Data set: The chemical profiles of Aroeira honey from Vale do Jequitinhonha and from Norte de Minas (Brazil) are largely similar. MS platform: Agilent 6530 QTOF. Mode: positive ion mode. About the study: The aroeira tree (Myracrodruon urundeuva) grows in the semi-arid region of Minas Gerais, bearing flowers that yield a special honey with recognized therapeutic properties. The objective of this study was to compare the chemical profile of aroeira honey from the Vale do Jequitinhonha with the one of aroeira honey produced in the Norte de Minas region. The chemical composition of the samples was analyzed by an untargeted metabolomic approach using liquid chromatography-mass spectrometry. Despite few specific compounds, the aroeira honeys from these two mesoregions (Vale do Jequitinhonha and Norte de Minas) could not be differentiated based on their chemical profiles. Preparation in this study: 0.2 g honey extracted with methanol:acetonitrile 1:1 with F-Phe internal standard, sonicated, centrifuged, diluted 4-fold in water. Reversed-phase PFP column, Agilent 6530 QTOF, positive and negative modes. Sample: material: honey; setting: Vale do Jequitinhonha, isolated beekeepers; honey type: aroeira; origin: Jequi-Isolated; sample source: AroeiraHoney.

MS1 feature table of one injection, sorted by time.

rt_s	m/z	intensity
144	140.986	1.5e3
144	118.049	1.4e3
144	217.030	1.3e3
144	285.005	1.3e3
144	399.088	1.1e3
144	126.022	1.0e3
144	106.050	9.5e2
145	268.104	3.0e3
145	172.061	2.6e3
145	433.020	2.0e3
145	183.048	1.9e3
145	137.018	1.4e3
145	167.028	1.3e3
145	739.156	3.0e3
145	729.156	2.9e3
145	451.616	2.6e3
145	161.068	2.5e3
145	361.085	2.5e3
145	784.220	2.5e3
145	133.062	2.5e3
145	525.667	2.5e3
145	703.193	2.2e3
145	622.166	2.1e3
145	290.125	2.1e3
145	567.104	1.6e3
145	549.154	1.4e3
145	549.092	1.3e3
145	363.173	1.1e3
145	426.161	9.5e2
146	430.155	2.5e3
146	124.992	2.4e3
146	605.677	2.3e3
146	865.243	1.9e3
146	101.008	1.6e3
146	131.019	1.4e3
146	170.082	1.3e3
146	768.240	1.2e3
146	202.042	1.1e3
146	516.663	1.0e3
146	857.259	2.5e3
146	412.146	1.8e3
146	126.056	1.8e3
146	152.022	1.6e3
146	1019.814	1.4e3
146	946.274	1.2e3
147	294.118	2.8e3
147	686.201	2.4e3
147	237.006	2.0e3
147	171.043	1.9e3
147	156.036	1.4e3
147	1100.338	1.1e3
147	182.997	3.2e3
147	102.092	3.0e3
147	278.089	2.7e3
147	249.115	2.4e3
147	848.253	2.3e3
147	186.077	1.9e3
147	929.280	1.6e3
147	184.062	1.3e3
148	238.071	3.2e3
148	326.119	2.4e3
148	245.114	2.4e3
148	117.055	2.3e3
148	114.056	2.1e3
148	515.145	2.0e3
148	331.107	1.4e3
148	111.008	1.4e3
148	434.620	1.4e3
148	677.198	1.4e3
148	920.278	1.2e3
148	432.170	1.2e3
148	835.252	1.0e3
148	311.074	3.2e3
148	113.070	3.2e3
148	263.062	3.0e3
148	226.081	2.4e3
148	148.061	2.2e3
148	183.065	2.2e3
148	243.086	2.1e3
148	365.057	2.1e3
148	152.986	1.6e3
148	630.223	1.5e3
148	192.064	1.5e3
148	688.181	1.5e3
148	152.041	1.3e3
148	344.090	1.3e3
148	344.144	1.2e3
148	577.105	1.2e3
148	470.186	1.1e3
149	119.049	2.8e3
149	121.029	2.8e3
149	179.070	2.6e3
149	146.024	2.5e3
149	159.077	2.5e3
149	489.102	2.5e3
149	226.076	2.4e3
149	121.063	2.3e3
149	355.114	2.2e3
149	213.082	2.1e3
149	307.012	1.9e3
149	167.032	1.8e3
149	345.106	1.7e3
149	405.138	1.7e3
149	261.101	1.6e3
149	157.049	1.4e3
149	237.085	1.4e3
149	263.125	1.1e3
149	891.296	1.0e3
149	167.069	9.9e2
149	327.118	8.9e2
149	973.324	8.7e2
149	137.022	3.4e3
149	403.124	3.2e3
149	195.066	3.1e3
149	101.024	3.0e3
149	103.040	2.1e3
149	125.060	1.9e3
149	217.051	1.7e3
149	196.063	1.6e3
149	811.272	1.4e3
149	919.290	1.4e3
149	120.063	1.3e3
149	124.045	1.2e3
149	631.217	1.2e3
149	379.034	1.1e3
149	351.062	9.0e2
150	161.062	3.3e3
150	379.106	3.1e3
150	113.024	2.5e3
150	613.195	2.3e3
150	729.244	2.3e3
150	487.169	1.8e3
150	187.061	1.7e3
150	173.045	1.6e3
150	565.175	1.5e3
150	112.048	1.5e3
150	1082.331	1.3e3
150	667.247	1.3e3
150	337.109	1.1e3
150	218.104	9.4e2
150	559.168	2.8e3
150	901.286	2.4e3
150	369.118	2.3e3
150	141.054	2.2e3
150	649.219	2.2e3
150	175.040	1.7e3
150	351.106	1.5e3
150	105.070	1.4e3
150	1063.332	1.3e3
150	132.102	1.3e3
150	721.219	1.1e3
150	617.174	8.8e2
150	1001.799	8.7e2
151	687.178	3.3e3
151	296.135	3.3e3
151	453.170	2.6e3
151	797.231	1.4e3
151	279.124	9.4e2
152	1319.411	2.4e3
152	421.136	1.5e3
152	828.297	9.6e2
152	1325.409	8.7e2
152	162.113	2.7e3
152	653.190	2.0e3
152	1481.463	1.4e3
152	1497.473	9.0e2
153	1015.308	1.8e3
153	1010.308	1.6e3
153	1496.966	1.3e3
153	353.592	1.1e3
153	1018.300	9.4e2
153	203.150	2.4e3
153	1091.331	1.8e3
153	254.113	1.4e3
153	1172.359	1.1e3
153	1177.356	1.0e3
153	190.099	9.9e2
153	1253.377	9.9e2
153	1092.839	9.1e2
154	1019.312	3.4e3
154	210.077	2.6e3
154	320.146	2.4e3
154	1100.841	2.3e3
154	767.230	2.0e3
154	1181.364	1.9e3
154	228.088	1.9e3
154	370.584	1.8e3
154	361.078	1.4e3
154	929.784	1.4e3
154	1033.301	1.3e3
154	1343.408	1.1e3
154	687.204	3.1e3
154	381.142	3.0e3
154	232.130	2.7e3
154	622.167	2.6e3
154	166.055	2.5e3
154	320.144	2.3e3
154	298.105	2.2e3
154	259.039	2.1e3
154	444.170	2.0e3
154	302.135	1.9e3
154	848.757	1.7e3
154	289.055	1.6e3
154	1262.391	1.5e3
154	180.068	1.5e3
154	245.062	1.5e3
154	692.204	1.3e3
154	187.017	1.2e3
154	440.176	1.2e3
154	1010.808	1.2e3
154	174.970	1.1e3
154	280.053	1.1e3
154	271.043	1.1e3
154	856.239	1.1e3
154	758.221	9.1e2
155	687.216	2.7e3
155	124.998	1.6e3
155	460.157	1.6e3
155	155.024	1.4e3
155	549.090	1.3e3
155	169.010	1.2e3
155	901.214	1.1e3
155	497.147	1.1e3
155	930.804	1.1e3
155	1189.353	9.6e2
155	184.072	3.4e3
155	1100.340	2.9e3
155	121.051	2.1e3
155	929.280	2.1e3
155	316.114	1.8e3
155	1027.299	1.7e3
155	1108.326	1.3e3
155	1091.838	1.3e3
155	854.254	1.3e3
155	1035.305	1.2e3
155	1433.443	1.0e3
156	1288.389	2.4e3
156	785.723	2.3e3
156	1038.310	2.3e3
156	1021.833	2.2e3
156	848.256	2.0e3
156	536.218	1.5e3
156	214.083	1.5e3
156	775.215	1.2e3
156	633.234	1.1e3
156	596.179	1.1e3
156	773.104	9.9e2
156	451.146	2.1e3
156	1281.908	1.5e3
156	490.159	1.2e3
157	577.178	2.0e3
157	168.077	1.6e3
157	487.170	1.1e3
157	458.187	3.2e3
157	1481.460	1.5e3
157	1643.510	1.1e3
157	1320.414	1.0e3
158	1038.807	1.4e3
158	1337.421	1.3e3
158	1288.890	2.5e3
158	1175.368	2.2e3
158	1272.402	2.2e3
158	1352.416	1.4e3
158	1022.327	1.3e3
158	783.723	1.2e3
159	506.346	9.7e2
159	308.132	9.5e2
159	1195.363	8.7e2
159	1361.426	3.1e3
159	1442.452	3.0e3
159	1182.377	1.9e3
159	1369.415	1.9e3
159	1263.398	1.2e3
159	1353.940	1.2e3
159	729.153	1.1e3
159	1532.478	1.0e3
160	1271.397	3.3e3
160	1442.957	2.4e3
160	199.061	2.2e3
160	1523.982	2.2e3
160	549.139	2.1e3
160	930.297	2.0e3
160	706.185	1.7e3
160	156.077	1.6e3
160	1279.385	1.5e3
160	414.152	1.5e3
160	498.067	1.5e3
160	531.149	1.5e3
160	1524.485	1.4e3
160	124.076	1.4e3
160	469.111	1.4e3
160	1451.442	1.3e3
160	673.187	1.1e3
160	127.072	1.0e3
160	946.271	3.4e3
160	597.188	3.2e3
160	248.113	3.1e3
160	259.111	2.5e3
160	356.146	2.4e3
160	469.114	2.3e3
160	218.103	2.3e3
160	686.705	2.3e3
160	423.083	1.7e3
160	513.122	1.6e3
160	353.157	1.5e3
160	172.097	1.4e3
160	1356.436	1.4e3
160	499.076	1.2e3
160	1225.314	1.2e3
161	416.167	3.4e3
161	439.143	3.1e3
161	188.092	3.0e3
161	409.132	2.9e3
161	298.103	2.9e3
161	174.113	2.2e3
161	549.094	2.1e3
161	282.109	2.0e3
161	511.125	2.0e3
161	696.211	1.8e3
161	526.144	1.7e3
161	694.191	1.5e3
161	114.092	1.3e3
161	126.056	1.2e3
161	452.112	1.2e3
161	101.023	1.1e3
161	130.049	1.1e3
161	305.136	1.1e3
161	246.133	9.2e2
161	106.066	3.1e3
161	264.077	3.0e3
161	614.176	2.8e3
161	397.043	2.8e3
161	1063.268	2.6e3
161	532.638	2.6e3
161	434.119	2.3e3
161	286.128	2.1e3
161	288.111	1.9e3
161	721.149	1.7e3
161	345.104	1.6e3
161	142.087	1.6e3
161	761.232	1.6e3
161	901.210	1.5e3
161	146.118	1.5e3
161	378.176	1.3e3
161	436.134	1.3e3
161	192.049	1.3e3
161	301.050	1.2e3
161	659.203	1.1e3
161	517.661	1.1e3
161	531.084	1.0e3
161	558.086	9.4e2
162	1063.262	2.7e3
162	289.000	2.2e3
162	158.082	2.0e3
162	264.146	1.7e3
162	548.148	1.4e3
162	156.101	1.4e3
162	207.026	1.2e3
162	293.172	9.1e2
162	187.018	3.2e3
162	261.030	2.7e3
162	337.021	2.6e3
162	191.541	2.5e3
162	162.112	2.5e3
162	1047.294	2.3e3
162	116.047	1.9e3
162	289.053	1.9e3
162	379.032	1.8e3
162	243.017	1.6e3
162	451.610	1.4e3
162	1083.265	1.4e3
162	435.638	1.4e3
162	257.055	1.3e3
162	1145.267	1.2e3
162	469.064	1.2e3
162	741.154	1.0e3
163	145.009	2.8e3
163	245.051	2.5e3
163	173.029	2.4e3
163	130.087	2.3e3
163	291.040	2.0e3
163	495.020	1.8e3
163	136.043	1.7e3
163	739.161	1.6e3
163	657.071	1.6e3
163	364.095	1.4e3
163	614.683	1.3e3
163	354.609	1.3e3
163	407.105	1.3e3
163	137.016	1.1e3
163	183.046	1.0e3
163	463.072	9.1e2
163	361.156	8.8e2
164	169.008	3.2e3
164	433.020	2.6e3
164	307.012	2.4e3
164	641.099	2.2e3
164	277.091	2.1e3
164	248.114	2.1e3
164	517.163	2.0e3
